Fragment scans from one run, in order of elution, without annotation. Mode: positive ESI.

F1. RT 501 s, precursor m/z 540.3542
178.1120; I=28
248.2452; I=34
263.1359; I=24
265.2499; I=39
420.2502; I=29
435.2099; I=33
437.2542; I=55
438.2663; I=27
449.2213; I=79
465.2675; I=28
508.2441; I=43
508.2831; I=42
509.2804; I=114
510.2790; I=24
535.2633; I=38
536.2712; I=131
537.2751; I=999
538.2025; I=26
538.2770; I=243
538.3691; I=28
538.4482; I=21
540.3611; I=39

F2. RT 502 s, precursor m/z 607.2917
433.2388; I=15
447.2195; I=45
460.2233; I=49
461.2307; I=64
462.2393; I=21
463.2111; I=30
477.2264; I=25
478.2335; I=20
489.2649; I=16
506.2318; I=23
507.2719; I=19
519.2407; I=25
520.2421; I=17
533.2546; I=276
534.2567; I=103
535.2692; I=197
536.2714; I=73
537.2714; I=17
550.2542; I=109
551.2602; I=48
578.2496; I=19
607.2913; I=999

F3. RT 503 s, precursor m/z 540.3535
109.1032; I=47
140.0688; I=63
188.0761; I=39
208.0958; I=38
239.2344; I=51
264.1493; I=62
265.2485; I=69
283.2624; I=55
408.2293; I=46
421.2357; I=43
436.2024; I=44
437.2574; I=79
438.2596; I=39
449.2168; I=46
465.2842; I=39
508.2472; I=62
509.2827; I=65
535.2589; I=38
536.2664; I=124
537.2742; I=999
537.4001; I=41
538.2790; I=278

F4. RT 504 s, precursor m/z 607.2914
446.2079; I=33
447.2171; I=50
448.2227; I=28
460.2233; I=54
461.2299; I=72
462.2357; I=30
463.2137; I=25
473.2354; I=24
477.2259; I=37
478.2324; I=22
505.2254; I=29
519.2383; I=25
533.2545; I=304
534.2575; I=97
535.2682; I=272
536.2726; I=97
537.2751; I=30
550.2573; I=101
551.2609; I=29
578.2485; I=27
579.2943; I=22
607.2915; I=999

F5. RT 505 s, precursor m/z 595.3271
355.1886; I=27
407.2263; I=33
420.2193; I=36
421.2380; I=186
422.2409; I=57
435.2375; I=26
461.2241; I=32
465.2301; I=35
476.2520; I=41
479.2456; I=90
480.2461; I=43
505.2173; I=27
507.2751; I=62
508.2766; I=29
522.2997; I=125
533.2509; I=80
534.2540; I=39
567.2932; I=148
568.3081; I=53
593.2169; I=29
593.2746; I=104
595.3268; I=999

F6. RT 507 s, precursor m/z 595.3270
421.2375; I=120
422.2418; I=35
423.2399; I=33
435.2574; I=69
436.2535; I=37
448.2507; I=31
465.2283; I=35
476.2600; I=36
479.2420; I=75
493.2531; I=35
494.2720; I=36
522.2998; I=96
523.2989; I=114
533.2499; I=39
534.2634; I=48
535.3121; I=55
566.2805; I=33
567.2953; I=96
568.2911; I=29
592.1976; I=34
593.2742; I=132
595.3271; I=999

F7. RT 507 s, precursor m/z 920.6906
133.0803; I=379
136.0815; I=425
177.1125; I=344
305.2475; I=413
535.2630; I=471
535.8502; I=459
561.2355; I=413
677.9695; I=379
789.9902; I=976
920.6949; I=999

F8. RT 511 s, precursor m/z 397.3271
109.1027; I=71
126.0390; I=98
161.1191; I=47
169.0535; I=109
170.0568; I=56
182.0629; I=176
196.0785; I=55
208.0764; I=60
224.1109; I=66
236.1112; I=53
238.1296; I=60
252.1337; I=53
283.1828; I=47
289.1438; I=56
304.2092; I=55
362.2503; I=999
362.9646; I=45
363.2526; I=256
364.2641; I=71
365.1969; I=46
367.1956; I=49
397.3263; I=336

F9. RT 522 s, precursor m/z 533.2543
396.1725; I=53
420.2249; I=55
433.1995; I=119
434.2463; I=60
435.2544; I=185
443.1972; I=54
445.1901; I=61
446.2435; I=67
447.2095; I=126
450.2407; I=74
460.2200; I=70
461.2289; I=62
461.2786; I=97
462.2611; I=71
474.2437; I=136
475.2466; I=90
490.2402; I=81
504.2125; I=57
505.2617; I=176
507.2758; I=95
508.2729; I=74
533.2546; I=999

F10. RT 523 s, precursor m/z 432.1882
97.0738; I=54
109.0659; I=48
112.0230; I=105
113.0285; I=86
126.0379; I=130
168.0470; I=54
169.0536; I=282
182.0628; I=122
190.1219; I=73
196.0776; I=112
207.1347; I=50
224.1139; I=52
226.9686; I=61
238.1313; I=52
252.1404; I=58
338.1743; I=72
360.2323; I=75
396.2121; I=734
397.2142; I=247
398.2142; I=272
399.2123; I=68
432.1882; I=999

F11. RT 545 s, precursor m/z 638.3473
341.3401; I=33
433.2065; I=35
433.2339; I=45
447.2199; I=60
459.2151; I=36
461.2333; I=104
462.2379; I=63
473.2344; I=59
475.2447; I=103
476.2495; I=30
489.2596; I=38
517.2552; I=99
559.2697; I=247
560.2712; I=90
561.2686; I=59
587.2661; I=110
588.2662; I=47
610.3517; I=117
611.3553; I=76
619.2891; I=122
620.2948; I=44
638.3486; I=999

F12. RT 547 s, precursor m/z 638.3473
422.2441; I=89
433.1973; I=132
447.2174; I=105
448.2568; I=99
460.2237; I=132
461.2256; I=122
462.2387; I=107
463.2430; I=109
473.1998; I=109
473.2377; I=122
476.2459; I=107
485.2276; I=128
486.2395; I=134
517.2626; I=152
559.2675; I=836
560.2736; I=321
587.2706; I=183
588.2641; I=167
610.3510; I=113
619.2891; I=212
636.3306; I=95
638.3463; I=999

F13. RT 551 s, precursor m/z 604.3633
147.1224; I=57
159.1134; I=59
191.1391; I=55
433.2036; I=71
447.2138; I=97
447.2567; I=62
448.2532; I=49
461.2318; I=90
462.2026; I=48
462.2365; I=99
463.2433; I=53
475.1936; I=50
475.2484; I=235
476.2505; I=52
477.2603; I=62
489.2555; I=57
502.2495; I=46
517.2607; I=113
563.3491; I=91
576.3728; I=148
577.3754; I=111
604.3633; I=999

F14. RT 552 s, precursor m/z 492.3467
165.1276; I=74
191.0812; I=70
218.1154; I=90
219.1200; I=70
489.2203; I=47
490.4810; I=57
492.3456; I=999

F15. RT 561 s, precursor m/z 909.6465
117.0873; I=54
133.0829; I=86
134.0933; I=54
184.0802; I=72
217.1642; I=80
479.3369; I=54
517.3893; I=140
533.2166; I=70
702.4789; I=76
905.6882; I=108
906.6913; I=116
907.7121; I=52
909.6486; I=999

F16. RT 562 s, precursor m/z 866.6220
133.0860; I=115
184.1721; I=87
477.3171; I=92
592.2725; I=142
593.2721; I=160
629.8327; I=92
866.6229; I=999

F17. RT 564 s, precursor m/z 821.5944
113.0256; I=76
122.0925; I=78
184.0727; I=92
432.3381; I=49
799.5920; I=66
816.6414; I=62
817.6425; I=107
818.4674; I=78
818.6520; I=49
821.5947; I=999

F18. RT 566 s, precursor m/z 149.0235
121.0271; I=220
149.0228; I=999

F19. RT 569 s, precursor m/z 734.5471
149.0221; I=127
195.1798; I=110
236.1500; I=66
256.2582; I=69
269.1897; I=113
432.3055; I=99
482.3803; I=110
500.3924; I=80
538.5329; I=88
556.5397; I=88
675.9003; I=96
732.5104; I=74
732.5569; I=124
734.5432; I=999

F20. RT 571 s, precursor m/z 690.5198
133.1034; I=93
301.0912; I=88
301.1787; I=62
323.1206; I=93
535.2745; I=149
603.3585; I=67
687.5914; I=108
690.5197; I=999

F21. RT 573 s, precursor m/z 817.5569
301.1337; I=83
313.2669; I=80
342.2207; I=74
413.2631; I=993
414.2671; I=535
415.2733; I=123
425.3693; I=49
427.2224; I=83
427.2800; I=999
428.2880; I=218
429.2133; I=74
429.2470; I=133
429.2907; I=87
429.3417; I=72
431.2625; I=70
435.2545; I=59
436.2589; I=53
443.3350; I=68
498.3222; I=53
531.5023; I=89
536.2880; I=74
814.5540; I=74

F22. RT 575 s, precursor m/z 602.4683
123.0471; I=159
191.1394; I=145
300.1756; I=118
537.2602; I=132
549.2459; I=159
551.2753; I=132
600.4821; I=118
602.4606; I=999

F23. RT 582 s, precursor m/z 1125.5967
497.2182; I=10
561.2841; I=13
562.2863; I=41
563.2998; I=999
564.2357; I=38
564.3046; I=418
565.3094; I=101

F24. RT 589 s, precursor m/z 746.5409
95.0836; I=53
115.0436; I=64
311.2020; I=69
311.2552; I=999
312.2611; I=229
329.1504; I=46
491.2691; I=105
492.2672; I=48
495.2984; I=76
549.4462; I=81
595.3428; I=62
742.6221; I=85
744.5496; I=46

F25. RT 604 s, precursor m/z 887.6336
138.0398; I=26
164.1029; I=28
315.1537; I=38
329.1647; I=26
394.1688; I=28
434.3360; I=33
441.2993; I=27
453.2899; I=91
455.3116; I=999
456.3173; I=256
457.3190; I=70
458.3140; I=25
548.2326; I=29
549.2443; I=77
559.2212; I=31
582.3437; I=28
591.2570; I=88
592.2779; I=26
608.2550; I=66
609.2690; I=100
610.2736; I=64
611.2869; I=33

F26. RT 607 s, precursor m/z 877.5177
107.1031; I=47
227.1396; I=41
315.1528; I=42
316.1592; I=54
433.3235; I=54
441.2952; I=999
442.2996; I=349
443.2992; I=55
455.3114; I=855
456.3135; I=545
457.3151; I=144
481.2251; I=58
495.2397; I=42
533.2482; I=43
534.2496; I=113
563.2234; I=60
594.2746; I=127
595.2733; I=74
873.5771; I=126
874.5684; I=85
874.6588; I=92
877.5159; I=178

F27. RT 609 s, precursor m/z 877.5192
126.0386; I=49
262.2465; I=49
277.1949; I=55
329.1746; I=52
401.2641; I=45
441.2968; I=919
442.2987; I=532
443.3047; I=55
444.3173; I=52
455.3132; I=999
456.3177; I=321
457.3254; I=85
463.2976; I=83
483.3683; I=59
525.2441; I=48
534.2575; I=107
593.2736; I=81
594.2729; I=83
595.2661; I=120
873.5897; I=142
874.5698; I=111
877.5236; I=128

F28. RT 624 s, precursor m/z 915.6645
144.1017; I=100
329.1590; I=63
330.1771; I=87
456.3131; I=52
469.1856; I=59
469.3268; I=999
470.3332; I=459
470.3970; I=61
471.3387; I=115
517.7502; I=83
565.2898; I=70
575.8123; I=91
583.3729; I=76
621.2680; I=52
639.2703; I=61
779.5335; I=109
780.5424; I=78
913.5213; I=72
913.5922; I=67
915.6574; I=78

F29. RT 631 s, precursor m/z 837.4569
115.0714; I=66
147.1087; I=66
184.0736; I=95
253.1429; I=51
433.2141; I=51
447.2162; I=131
448.2083; I=72
462.2385; I=72
490.2585; I=85
509.2888; I=68
517.2632; I=82
534.2495; I=47
535.2662; I=940
536.2695; I=296
537.2358; I=57
537.2686; I=122
562.2859; I=47
717.3404; I=55
792.4616; I=59
810.4717; I=47
833.4883; I=89
837.4575; I=999

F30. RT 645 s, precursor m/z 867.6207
203.1297; I=11
533.2525; I=128
534.2553; I=15
592.2666; I=241
593.2750; I=999
594.2784; I=169
595.2727; I=10

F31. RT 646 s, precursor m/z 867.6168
203.1289; I=16
533.2543; I=99
534.2558; I=17
535.2559; I=12
592.2667; I=250
593.2745; I=999
594.2786; I=175
867.6273; I=13

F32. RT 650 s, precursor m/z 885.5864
115.0747; I=139
252.1640; I=89
307.2094; I=95
313.2247; I=85
490.3300; I=89
533.2042; I=206
533.2546; I=799
534.2589; I=267
535.2708; I=152
549.2419; I=128
560.2296; I=147
591.2556; I=180
592.2657; I=115
593.2458; I=91
606.2814; I=470
607.2897; I=817
608.2892; I=500
609.2745; I=468
610.2725; I=184
611.2806; I=121
870.5722; I=89
885.5846; I=999

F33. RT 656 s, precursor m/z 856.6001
109.1032; I=63
175.0899; I=63
224.1612; I=67
225.1816; I=52
241.0873; I=57
248.1264; I=154
252.1179; I=70
360.0266; I=52
362.1949; I=249
374.0971; I=63
489.2898; I=126
536.2675; I=60
557.2979; I=58
581.3100; I=64
582.3123; I=64
602.3760; I=999
603.3755; I=362
604.3874; I=103
620.3872; I=72
682.5696; I=52
837.5029; I=67
856.6010; I=506

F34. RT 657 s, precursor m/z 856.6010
224.1640; I=64
225.0426; I=82
248.1229; I=141
249.1268; I=56
252.1165; I=53
299.0657; I=57
343.0354; I=49
356.0753; I=82
357.0696; I=66
358.0598; I=54
362.1930; I=239
363.1608; I=61
363.1868; I=52
489.2878; I=129
602.3759; I=999
603.3058; I=51
603.3815; I=591
604.3812; I=66
605.3929; I=55
620.3826; I=140
678.9637; I=51
856.6018; I=341

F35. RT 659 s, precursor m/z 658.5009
151.0744; I=117
161.0574; I=170
179.0693; I=225
189.0561; I=91
197.0789; I=162
207.0636; I=514
225.0752; I=999
226.0774; I=91
243.0885; I=151
355.2079; I=234
356.2167; I=107
377.1902; I=100
434.2483; I=125
467.3358; I=93
489.3181; I=263
546.3774; I=349
547.3701; I=101
579.4557; I=115
601.4394; I=125
602.4486; I=96
656.5632; I=95
658.5007; I=650

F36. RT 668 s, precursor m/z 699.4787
105.0705; I=65
195.0612; I=61
309.2232; I=57
396.2137; I=51
445.3019; I=40
527.4023; I=141
528.4196; I=91
613.4418; I=530
614.4474; I=165
615.4530; I=57
675.9336; I=43
696.5617; I=36
697.4317; I=40
697.5363; I=40
699.4784; I=999

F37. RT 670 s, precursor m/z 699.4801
155.0701; I=41
167.0681; I=22
195.0610; I=36
243.1617; I=24
248.2111; I=24
301.1593; I=22
527.4069; I=116
528.3660; I=17
528.4158; I=30
613.3436; I=29
613.4421; I=206
614.4437; I=162
615.4500; I=96
616.4294; I=21
699.4796; I=999

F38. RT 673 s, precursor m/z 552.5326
95.0839; I=111
109.0657; I=155
109.0997; I=122
119.0862; I=133
133.1030; I=129
137.0946; I=197
147.1200; I=109
151.1102; I=106
161.1342; I=131
163.1444; I=157
165.1303; I=113
165.1658; I=160
189.1620; I=654
190.1670; I=195
207.1704; I=689
208.1763; I=160
225.1840; I=999
244.1984; I=117
257.2100; I=332
279.1893; I=195
503.4817; I=129
550.6293; I=133

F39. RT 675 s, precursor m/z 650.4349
91.0523; I=39
109.1031; I=47
126.0361; I=57
168.0460; I=50
168.0680; I=40
170.0624; I=72
182.0613; I=159
222.0926; I=52
236.1101; I=67
264.1374; I=54
360.2363; I=292
361.2314; I=65
362.2292; I=60
380.2195; I=103
395.2053; I=40
396.2117; I=999
397.2147; I=205
398.2072; I=422
399.2121; I=71
648.4391; I=61
648.4937; I=44
650.4350; I=549

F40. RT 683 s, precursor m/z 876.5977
227.1997; I=47
239.0911; I=22
259.0954; I=28
305.1001; I=32
309.2769; I=40
323.1107; I=79
362.1584; I=22
460.2197; I=30
533.2546; I=233
534.2563; I=321
535.2603; I=122
592.2675; I=240
593.2730; I=772
594.2783; I=999
595.2822; I=307
596.2850; I=56
815.5570; I=33
872.5810; I=112
873.5804; I=67
874.5974; I=25
874.6249; I=26
876.6065; I=36

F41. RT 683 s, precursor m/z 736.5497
68.8851; I=57
119.0858; I=125
187.1081; I=90
188.0900; I=59
192.1070; I=57
236.1546; I=71
237.1492; I=66
337.2096; I=133
364.1844; I=66
369.1851; I=74
369.2393; I=999
370.2393; I=279
450.3034; I=80
457.1363; I=77
457.3085; I=80
482.2675; I=84
482.3182; I=161
483.3289; I=80
623.4678; I=256
624.4687; I=156
734.4886; I=80
736.5485; I=532

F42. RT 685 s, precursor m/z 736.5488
109.1025; I=53
145.0851; I=53
159.0709; I=60
165.0920; I=65
187.1435; I=60
279.1337; I=86
337.2151; I=156
339.2255; I=77
369.2373; I=999
370.2435; I=244
371.2514; I=96
391.2679; I=110
450.2888; I=105
451.2964; I=45
477.3338; I=48
482.3227; I=300
483.3234; I=125
507.2709; I=48
623.4623; I=331
624.4698; I=70
734.5362; I=88
736.5517; I=544

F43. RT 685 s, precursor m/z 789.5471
114.0442; I=76
151.1008; I=76
207.1034; I=98
234.1624; I=78
235.0951; I=159
244.2427; I=104
279.0849; I=313
297.0930; I=219
298.0641; I=141
566.3132; I=126
617.4021; I=150
674.4675; I=80
677.4250; I=130
678.4397; I=78
710.2122; I=80
729.5322; I=221
730.5327; I=106
786.4974; I=106
786.5808; I=274
786.7126; I=85
787.5974; I=122
789.5491; I=999

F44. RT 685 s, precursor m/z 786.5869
110.1104; I=158
189.0918; I=344
190.0946; I=203
206.0871; I=228
207.1028; I=257
217.0862; I=216
233.0800; I=278
251.0876; I=303
279.0850; I=999
280.0861; I=158
286.1891; I=174
297.0970; I=559
298.1027; I=174
353.1617; I=220
354.1544; I=261
505.2873; I=274
595.4149; I=303
617.3941; I=415
674.4672; I=249
729.5345; I=386
784.5580; I=348
786.5849; I=750

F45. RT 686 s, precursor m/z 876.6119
215.1470; I=75
232.1159; I=81
232.1614; I=71
323.1104; I=225
379.1735; I=111
392.1672; I=73
534.2570; I=144
535.2639; I=103
561.2452; I=71
565.2862; I=87
592.2700; I=85
593.2728; I=804
594.2782; I=999
595.2750; I=308
596.2866; I=93
705.9619; I=73
871.5746; I=105
872.5742; I=853
872.7811; I=81
873.5798; I=646
873.8152; I=71
874.5841; I=259

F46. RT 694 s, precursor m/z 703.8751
146.1492; I=76
179.1658; I=68
245.2404; I=65
253.1973; I=76
304.3152; I=47
335.3879; I=44
352.3142; I=55
356.2673; I=43
367.3194; I=63
434.5247; I=66
461.4878; I=115
462.5265; I=41
479.5103; I=119
480.5178; I=82
517.5761; I=41
551.6248; I=55
591.6930; I=602
592.6990; I=106
593.7058; I=54
701.9390; I=47
703.8739; I=999

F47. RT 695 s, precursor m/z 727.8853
131.1573; I=88
163.1382; I=58
555.7223; I=39
556.7286; I=103
641.7326; I=58
641.8032; I=297
642.8096; I=88
643.8271; I=65
648.9232; I=57
706.3484; I=63
723.9185; I=54
725.9100; I=60
727.8907; I=999

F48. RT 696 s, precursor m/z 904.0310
503.5068; I=291
504.5116; I=130
520.5154; I=69
521.5216; I=175
522.5259; I=82
537.5265; I=228
538.5335; I=421
539.5367; I=189
565.5374; I=496
566.5423; I=246
567.5400; I=69
581.5743; I=182
606.5598; I=111
607.5687; I=249
608.5705; I=110
624.5835; I=69
625.5883; I=660
626.5958; I=277
627.5950; I=67
886.0136; I=98
902.0435; I=61
904.0314; I=999

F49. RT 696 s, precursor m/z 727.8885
159.2009; I=59
175.2282; I=52
182.1469; I=39
195.1676; I=56
369.4351; I=35
495.5804; I=71
555.7239; I=118
556.7294; I=62
641.8070; I=305
641.9944; I=36
642.8093; I=213
643.8118; I=50
657.9081; I=63
723.9905; I=35
727.8864; I=999

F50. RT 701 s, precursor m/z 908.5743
503.2421; I=87
504.2459; I=94
521.2513; I=51
522.2560; I=68
537.2488; I=80
538.2548; I=271
539.2588; I=264
540.2628; I=71
565.2433; I=140
566.2468; I=225
567.2515; I=94
582.2758; I=63
607.2523; I=83
608.2582; I=105
625.2645; I=158
626.2678; I=281
627.2711; I=102
886.5565; I=54
903.5627; I=66
904.5670; I=999
905.5691; I=514
906.5735; I=105

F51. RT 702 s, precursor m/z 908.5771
503.2421; I=105
504.2444; I=132
521.2526; I=77
522.2556; I=93
537.2455; I=130
538.2535; I=368
539.2583; I=388
540.2618; I=124
565.2431; I=212
566.2459; I=317
567.2492; I=112
582.2772; I=84
607.2513; I=127
608.2553; I=173
625.2621; I=217
626.2663; I=366
627.2719; I=166
886.5562; I=63
903.5568; I=118
904.5648; I=999
905.5673; I=565
906.5709; I=137

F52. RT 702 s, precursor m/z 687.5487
203.1283; I=45
233.1763; I=43
258.1566; I=58
411.3457; I=40
684.4332; I=42
684.4736; I=53
684.6070; I=50
684.8138; I=46
685.1234; I=43
685.3636; I=80
685.4343; I=999

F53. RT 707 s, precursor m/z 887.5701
515.2443; I=141
516.2560; I=122
531.2368; I=445
532.2361; I=244
533.2534; I=197
537.2123; I=120
548.2456; I=285
549.2503; I=352
550.2523; I=172
559.2311; I=308
560.2359; I=176
591.2585; I=999
592.2646; I=469
593.2664; I=168
606.2778; I=225
607.2871; I=507
608.2815; I=180
609.2683; I=600
610.2729; I=258
611.2740; I=128
885.5900; I=265
887.5712; I=815

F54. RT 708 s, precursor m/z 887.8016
503.3765; I=94
515.3755; I=65
531.3773; I=378
532.3781; I=159
533.3865; I=62
536.3849; I=41
548.3818; I=95
549.3911; I=262
550.3966; I=142
559.3798; I=210
560.3850; I=110
591.4146; I=999
592.4178; I=393
593.4184; I=68
607.4451; I=40
608.4232; I=192
609.4301; I=493
610.4337; I=198
869.7856; I=82
870.7866; I=47
885.8231; I=38
887.8020; I=707

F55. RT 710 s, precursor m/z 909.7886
537.3655; I=568
538.3706; I=304
539.3923; I=105
555.3838; I=358
556.3811; I=270
566.3954; I=150
567.3983; I=96
568.3945; I=129
569.3949; I=107
581.3702; I=374
582.3751; I=245
587.4138; I=414
588.4235; I=102
613.4019; I=164
614.4062; I=159
626.4299; I=104
627.4356; I=127
631.4170; I=922
632.4199; I=393
905.8030; I=302
906.8234; I=107
909.7881; I=999

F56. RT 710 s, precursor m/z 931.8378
503.3765; I=184
504.3834; I=206
521.3909; I=235
565.3923; I=500
566.3958; I=180
569.4611; I=123
579.3743; I=116
579.4091; I=184
593.4335; I=505
594.4382; I=154
595.4378; I=130
607.4101; I=435
608.4164; I=257
653.4672; I=340
654.3701; I=105
654.4662; I=338
722.1889; I=101
799.7576; I=154
801.7596; I=101
885.7708; I=119
929.8557; I=101
931.8411; I=999

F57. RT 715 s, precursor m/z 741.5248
173.1320; I=47
175.1307; I=46
176.0686; I=50
190.1672; I=45
222.1702; I=40
500.3804; I=64
569.4531; I=42
570.4455; I=31
634.5202; I=49
655.4867; I=341
656.4921; I=133
657.4956; I=86
738.5911; I=31
739.6534; I=41
741.5249; I=999

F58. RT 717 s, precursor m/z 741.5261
145.0834; I=30
175.1147; I=32
199.1139; I=32
221.2030; I=35
244.1861; I=34
315.2366; I=36
369.2398; I=138
428.3089; I=28
501.3811; I=29
544.3373; I=31
569.4486; I=66
570.4549; I=29
626.4802; I=33
655.4905; I=370
655.5786; I=36
656.4908; I=211
657.4899; I=37
738.5749; I=51
738.6592; I=30
739.5622; I=33
739.6750; I=34
741.5265; I=999

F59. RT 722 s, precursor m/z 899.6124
494.2668; I=92
503.2458; I=362
504.2507; I=112
521.2526; I=159
522.2524; I=138
537.2481; I=607
538.2551; I=974
539.2587; I=187
547.2305; I=98
565.2421; I=899
566.2469; I=416
579.2556; I=84
581.2726; I=230
606.2480; I=136
607.2499; I=314
608.2551; I=81
623.2501; I=118
624.2574; I=183
625.2660; I=999
626.2673; I=423
885.5703; I=201
897.6686; I=109

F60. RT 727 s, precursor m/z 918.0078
503.4781; I=201
504.4818; I=55
521.4988; I=111
537.4982; I=279
538.5072; I=351
539.5121; I=167
547.4883; I=51
551.5208; I=142
552.5253; I=77
565.5090; I=340
566.5113; I=284
591.5353; I=68
595.5739; I=111
596.5776; I=55
620.5547; I=50
621.5586; I=166
622.5592; I=93
639.5792; I=428
640.5799; I=245
641.5867; I=69
899.9900; I=63
918.0085; I=999

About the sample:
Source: Alcyonacea (coral)
Instrument: maXis 4G
Preparation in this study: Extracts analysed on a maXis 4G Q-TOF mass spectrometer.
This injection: method: maXis 4G, LC-MS/MS; material: coral extract
Data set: SIO coral
